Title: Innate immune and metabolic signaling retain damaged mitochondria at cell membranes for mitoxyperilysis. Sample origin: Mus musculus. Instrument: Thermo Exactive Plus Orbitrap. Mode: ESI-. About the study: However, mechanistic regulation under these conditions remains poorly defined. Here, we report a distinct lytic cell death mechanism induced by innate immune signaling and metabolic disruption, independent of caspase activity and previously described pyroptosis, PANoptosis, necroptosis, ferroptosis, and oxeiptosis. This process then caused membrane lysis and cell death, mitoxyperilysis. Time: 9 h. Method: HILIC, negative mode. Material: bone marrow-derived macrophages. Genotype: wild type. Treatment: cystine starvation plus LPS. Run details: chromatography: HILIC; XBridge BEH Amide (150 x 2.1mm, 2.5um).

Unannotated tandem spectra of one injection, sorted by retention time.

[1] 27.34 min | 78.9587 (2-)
Product m/z, Relative
78.9587, 100.0

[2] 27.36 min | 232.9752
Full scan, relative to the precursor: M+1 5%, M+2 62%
Product m/z, Relative
59.0133, 100.0
188.9856, 6.3
214.9142, 4.6

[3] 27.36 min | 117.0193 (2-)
Product m/z, Relative
73.0291, 100.0
99.0087, 8.3
117.0193, 24.9

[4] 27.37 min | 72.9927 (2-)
Product m/z, Relative
65.1507, 0.8
65.6028, 1.0
68.5838, 0.9
72.9927, 100.0
83.5480, 0.9
86.8197, 0.8
87.5932, 0.7

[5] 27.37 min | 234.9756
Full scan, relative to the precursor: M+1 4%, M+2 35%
Product m/z, Relative
59.0133, 100.0
131.9727, 8.7
175.9624, 5.8

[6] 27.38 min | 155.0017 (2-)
Product m/z, Relative
59.0132, 40.5
63.0567, 7.9
63.8657, 7.2
65.2834, 8.5
72.9926, 39.6
74.9031, 9.5
78.9588, 14.4
82.9101, 9.8
84.0452, 12.3
95.3957, 9.7
96.9696, 17.1
122.2870, 10.2
130.0300, 9.7
133.1063, 10.3
142.9581, 10.3
172.9580, 100.0

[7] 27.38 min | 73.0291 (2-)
Product m/z, Relative
52.2997, 0.7
54.0441, 0.7
65.6034, 0.8
66.1784, 0.8
66.9691, 0.8
67.3750, 0.9
73.0291, 100.0
86.1096, 0.9
86.3216, 0.8

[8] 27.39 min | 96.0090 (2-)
Product m/z, Relative
50.4164, 4.0
51.7055, 4.6
52.0186, 39.7
52.2712, 5.2
52.6019, 4.2
53.6363, 4.2
54.7058, 4.8
58.8984, 5.9
59.5287, 4.1
64.2205, 5.2
68.0137, 46.4
69.3179, 4.5
73.0993, 4.7
77.9693, 47.3
78.9586, 8.2
79.4614, 5.1
81.8753, 5.0
96.0090, 100.0
108.5517, 4.8
109.5463, 4.6
114.6511, 5.0

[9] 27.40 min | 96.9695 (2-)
Product m/z, Relative
78.9587, 100.0
96.9696, 22.9

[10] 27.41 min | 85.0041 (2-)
Product m/z, Relative
50.9141, 0.8
52.0009, 0.8
53.4817, 0.9
54.7751, 0.9
57.9928, 11.6
65.5856, 1.2
65.7712, 0.9
66.9587, 0.8
68.0012, 0.9
74.5254, 1.0
80.3650, 1.0
81.5938, 1.0
85.0041, 100.0
89.2751, 0.9

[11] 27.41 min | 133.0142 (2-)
Product m/z, Relative
59.0133, 2.2
71.0134, 43.1
72.9927, 10.8
89.0243, 8.2
115.0037, 100.0
133.0143, 44.6

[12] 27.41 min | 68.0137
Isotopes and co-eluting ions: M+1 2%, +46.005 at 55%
Product m/z, Relative
50.0029, 57.7
65.9980, 3.1
68.0137, 100.0

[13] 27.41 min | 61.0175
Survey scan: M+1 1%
Product m/z, Relative
60.9880, 6.0
60.9925, 2.9
61.0175, 100.0

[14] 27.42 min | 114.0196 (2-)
Product m/z, Relative
52.0187, 14.0
72.0087, 3.2
72.9927, 20.1
96.0090, 100.0
96.0577, 2.2
98.7338, 2.1
114.0196, 8.8
116.9148, 2.2

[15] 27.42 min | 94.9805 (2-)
Product m/z, Relative
68.0137, 2.5
76.9697, 100.0
94.9805, 58.8

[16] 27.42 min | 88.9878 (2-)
Product m/z, Relative
57.7614, 3.5
59.0132, 100.0
60.9925, 43.3
64.0033, 3.5
71.8412, 3.9
76.3110, 3.8
79.1545, 3.6
88.9879, 23.9
99.3754, 4.0

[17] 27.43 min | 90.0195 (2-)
Product m/z, Relative
52.8806, 16.7
60.3563, 15.1
61.5453, 18.9
62.1560, 18.1
65.9698, 16.0
86.4393, 18.1
90.0195, 100.0
106.4696, 17.3

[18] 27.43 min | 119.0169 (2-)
Product m/z, Relative
50.0293, 1.1
50.1739, 1.2
51.2270, 0.9
51.7238, 1.0
52.8003, 1.0
54.9655, 1.3
59.0132, 1.3
59.3537, 1.1
60.9745, 2.2
61.1858, 1.0
66.3754, 1.0
70.9622, 1.0
72.4504, 1.1
73.0292, 2.0
73.9257, 1.1
75.0084, 5.1
75.0334, 4.6
76.9697, 38.3
87.7676, 1.1
87.8382, 1.1
94.7326, 1.2
94.9805, 12.9
101.0064, 2.4
111.8089, 1.1
115.0925, 1.4
119.0170, 100.0
135.8167, 1.4
139.6367, 1.2

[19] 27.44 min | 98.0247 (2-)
Product m/z, Relative
71.0134, 0.9
98.0247, 100.0
103.0631, 0.5
109.1353, 0.6

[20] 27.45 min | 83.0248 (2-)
Product m/z, Relative
51.2914, 2.0
54.7541, 2.2
58.2467, 2.1
62.7769, 2.1
64.2265, 2.6
65.0139, 12.4
68.0011, 10.7
73.6538, 2.6
74.1196, 2.4
79.0033, 3.0
83.0248, 100.0
90.1832, 2.5
93.2622, 2.4
104.3443, 2.6

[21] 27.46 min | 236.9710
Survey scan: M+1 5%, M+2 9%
Product m/z, Relative
59.0133, 100.0
133.9682, 9.0
176.9707, 6.5
177.9579, 7.5
194.9817, 46.3

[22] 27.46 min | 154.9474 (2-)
Product m/z, Relative
54.1668, 1.0
55.5319, 0.8
57.9493, 0.9
59.0131, 1.5
59.0300, 0.7
60.8987, 0.9
72.7861, 0.9
72.9926, 2.0
73.6301, 0.8
75.4550, 0.8
76.0685, 0.8
76.4861, 0.9
83.7062, 0.9
84.0452, 1.8
90.2508, 1.1
99.4341, 0.9
104.9932, 0.8
108.4386, 1.0
154.9474, 100.0
162.8877, 1.0
172.9580, 6.2

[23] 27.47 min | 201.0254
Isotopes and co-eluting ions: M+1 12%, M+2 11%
Product m/z, Relative
59.0133, 100.0
157.0356, 7.7
159.0152, 4.4
201.0256, 6.7

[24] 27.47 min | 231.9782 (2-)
Product m/z, Relative
59.0132, 100.0
187.9888, 7.7

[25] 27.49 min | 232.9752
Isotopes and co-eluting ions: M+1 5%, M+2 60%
Product m/z, Relative
59.0133, 100.0
188.9856, 5.8
214.9143, 3.6

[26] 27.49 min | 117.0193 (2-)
Product m/z, Relative
73.0291, 100.0
99.0087, 7.6
117.0194, 25.0

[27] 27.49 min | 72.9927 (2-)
Product m/z, Relative
53.5037, 0.6
65.8105, 0.8
71.1232, 0.7
72.9927, 100.0
80.4170, 0.7
84.1828, 0.8
87.7165, 0.8
88.1279, 0.8

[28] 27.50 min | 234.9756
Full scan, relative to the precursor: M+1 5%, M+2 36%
Product m/z, Relative
59.0133, 100.0
131.9726, 8.4
175.9625, 7.3

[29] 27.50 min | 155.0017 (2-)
Product m/z, Relative
50.0363, 13.3
51.5706, 10.1
55.2835, 13.6
58.2648, 14.3
59.0132, 31.6
74.0397, 12.9
76.9698, 18.0
76.9820, 14.0
79.0595, 15.5
79.7825, 13.1
84.0451, 16.8
90.2859, 13.8
111.3199, 13.5
115.2834, 16.4
128.0352, 25.0
140.6477, 15.4
144.0242, 13.8
149.8254, 16.0
164.3697, 13.0
166.5251, 14.1
172.9581, 100.0
173.1688, 15.9

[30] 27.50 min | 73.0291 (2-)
Product m/z, Relative
56.0833, 0.8
58.5722, 0.9
59.6233, 0.7
62.7488, 0.7
63.4601, 0.9
70.1271, 0.8
73.0291, 100.0
80.6751, 0.9
81.2423, 0.8
85.0207, 1.0
86.5579, 0.9
88.6819, 1.2

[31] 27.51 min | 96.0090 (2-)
Product m/z, Relative
52.0186, 48.4
62.8500, 5.1
63.3443, 5.4
63.7688, 4.7
65.9982, 5.2
68.0137, 39.2
75.9076, 4.8
77.6204, 5.6
77.9694, 61.7
78.9587, 6.5
96.0090, 100.0
113.7468, 6.1

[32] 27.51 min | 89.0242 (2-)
Product m/z, Relative
55.0764, 3.5
57.8797, 3.3
59.0133, 100.0
59.9644, 4.2
60.9926, 42.1
63.7717, 4.0
64.6271, 4.1
64.9570, 3.9
73.8343, 4.0
74.6422, 3.4
76.1251, 4.0
78.6710, 3.8
82.0790, 3.6
89.0243, 71.5
98.5203, 4.0
101.1979, 3.7

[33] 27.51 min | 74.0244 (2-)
Product m/z, Relative
53.3959, 2.3
54.1275, 2.5
57.2006, 2.3
57.9929, 41.1
58.0054, 13.5
66.1691, 2.3
71.2673, 2.2
74.0243, 100.0
80.8233, 2.3

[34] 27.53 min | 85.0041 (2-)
Product m/z, Relative
54.5958, 0.9
57.9929, 11.2
59.2205, 1.0
61.4981, 0.9
62.1941, 0.9
68.3026, 1.0
76.3914, 1.3
76.5683, 1.0
81.5334, 1.0
85.0041, 100.0

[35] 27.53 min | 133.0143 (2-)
Product m/z, Relative
71.0134, 47.0
72.9927, 11.8
89.0243, 7.4
115.0037, 100.0
133.0143, 44.2

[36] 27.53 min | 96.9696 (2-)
Product m/z, Relative
78.9587, 100.0
96.9696, 21.2

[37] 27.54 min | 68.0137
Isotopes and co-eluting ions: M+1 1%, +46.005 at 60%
Product m/z, Relative
50.0029, 57.6
65.9980, 2.5
68.0137, 100.0

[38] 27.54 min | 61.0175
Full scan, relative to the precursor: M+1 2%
Product m/z, Relative
60.9881, 6.8
60.9926, 3.0
61.0175, 100.0

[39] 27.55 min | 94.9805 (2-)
Product m/z, Relative
68.0137, 2.8
76.9697, 100.0
94.9805, 59.6

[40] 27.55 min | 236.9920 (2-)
Product m/z, Relative
59.0133, 66.4
78.9587, 2.2
133.9684, 5.6
134.9606, 2.2
152.9710, 2.3
176.9712, 17.0
177.9580, 3.2
194.9817, 100.0
236.9924, 2.2

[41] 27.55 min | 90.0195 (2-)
Product m/z, Relative
50.3508, 27.8
50.6091, 32.2
50.6874, 32.1
57.2282, 33.3
57.8557, 32.2
58.5287, 30.2
63.1176, 32.3
72.8822, 37.3
81.8031, 38.6
90.0195, 100.0
100.8951, 38.4
101.8372, 34.1
103.3845, 35.3
107.4120, 32.6

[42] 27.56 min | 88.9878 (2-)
Product m/z, Relative
51.9925, 3.5
54.3151, 3.8
58.8138, 3.8
59.0133, 100.0
60.9925, 44.1
70.2594, 3.8
73.0162, 4.5
74.3030, 3.9
79.3660, 4.6
88.9878, 31.8
92.1416, 4.1
108.4263, 4.0

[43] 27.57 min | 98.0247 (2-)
Product m/z, Relative
70.0293, 0.7
71.0135, 1.0
80.0139, 0.5
98.0247, 100.0

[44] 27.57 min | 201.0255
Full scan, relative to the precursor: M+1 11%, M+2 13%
Product m/z, Relative
59.0133, 100.0
157.0357, 8.6
159.0150, 3.6
201.0256, 6.0

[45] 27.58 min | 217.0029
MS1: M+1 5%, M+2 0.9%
Product m/z, Relative
59.0133, 100.0
114.9887, 2.6
156.9993, 10.5
174.9925, 44.3
217.0031, 9.0

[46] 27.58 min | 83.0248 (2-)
Product m/z, Relative
65.0140, 12.6
65.9981, 3.3
68.0012, 6.8
73.0413, 2.9
78.8540, 3.0
83.0248, 100.0
97.2397, 2.6

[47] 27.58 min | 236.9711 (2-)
Product m/z, Relative
59.0133, 48.7
133.9681, 3.6
152.9711, 3.2
176.9711, 14.2
177.9581, 3.5
194.9818, 100.0

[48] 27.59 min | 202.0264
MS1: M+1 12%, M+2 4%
Product m/z, Relative
59.0133, 100.0
60.0166, 12.2
158.0362, 5.4
160.0163, 2.7
202.0264, 4.2

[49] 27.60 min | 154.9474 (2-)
Product m/z, Relative
53.0934, 0.8
59.0132, 5.3
60.0240, 0.9
62.3626, 0.9
75.6278, 1.0
84.0452, 1.5
87.5726, 1.1
91.9983, 0.9
100.1988, 1.1
111.3885, 1.0
124.8534, 0.9
128.0355, 1.2
136.7241, 1.1
140.0106, 1.0
141.5679, 1.0
142.0251, 1.0
143.8328, 1.0
151.1318, 1.2
154.9474, 100.0
169.0721, 1.1
172.9580, 6.2

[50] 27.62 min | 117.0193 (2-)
Product m/z, Relative
73.0291, 100.0
99.0087, 8.8
117.0194, 22.9

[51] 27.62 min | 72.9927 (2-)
Product m/z, Relative
56.2542, 0.9
59.2480, 0.7
59.4750, 0.7
59.5812, 0.8
62.0398, 0.7
67.7087, 0.8
72.9927, 100.0
81.6247, 0.9
85.2980, 0.8
